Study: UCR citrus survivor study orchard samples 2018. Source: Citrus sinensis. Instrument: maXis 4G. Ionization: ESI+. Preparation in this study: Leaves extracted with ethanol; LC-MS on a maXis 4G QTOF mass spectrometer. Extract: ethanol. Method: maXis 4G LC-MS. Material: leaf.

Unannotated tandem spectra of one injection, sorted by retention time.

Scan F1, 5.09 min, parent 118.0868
76.0392/72
113.9868/97
114.0247/75
118.0847/999

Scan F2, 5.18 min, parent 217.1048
98.9737/133
113.9887/137
146.0256/145
152.9744/157
159.0832/145
163.0694/153
183.0247/161
183.1040/161
198.0942/196
217.1075/999

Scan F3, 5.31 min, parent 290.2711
118.0835/171
123.1146/196
140.9876/166
168.0021/221
175.0360/181
220.9317/151
230.0410/176
236.9604/181
242.2491/206
290.2747/999

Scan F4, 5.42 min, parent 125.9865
84.9593/999
102.9691/125
108.0824/72
112.0272/95

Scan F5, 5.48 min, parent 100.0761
81.0584/61
83.0488/63
88.0237/158
100.0764/999

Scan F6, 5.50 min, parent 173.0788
88.0168/69
104.0129/86
111.0831/96
132.0053/437
132.8945/72
144.0009/136
150.0154/832
155.9769/117
171.0633/96
173.0800/999

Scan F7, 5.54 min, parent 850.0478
193.0370/93
235.1291/118
420.0056/105
543.9609/83
586.8129/91
655.9706/89
675.9952/140
807.9990/999
809.0098/142
850.0457/257

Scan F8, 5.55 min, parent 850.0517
153.0000/82
168.9574/76
175.9896/88
216.9156/101
298.9473/76
411.9426/93
543.9719/103
675.9753/97
807.9990/999
809.0182/138

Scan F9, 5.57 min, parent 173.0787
88.0152/104
89.0159/106
104.0061/184
125.9815/132
131.9281/186
132.0032/510
150.0133/652
154.0846/98
168.0185/111
173.0774/999

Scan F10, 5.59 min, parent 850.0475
167.9341/99
198.9704/99
424.1133/104
494.8556/123
675.9789/107
782.9456/116
807.9969/999
808.9995/166
837.4547/104
850.0546/137

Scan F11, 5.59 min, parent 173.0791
84.0436/126
84.9588/204
104.0087/114
117.0583/151
131.0366/128
132.0014/293
137.1201/145
150.0145/405
171.0137/134
173.0779/999

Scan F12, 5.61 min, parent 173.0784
88.0138/362
113.9883/249
124.1140/110
130.0854/126
132.0055/511
140.9496/139
148.0770/139
150.0137/567
151.0005/136
173.0799/999
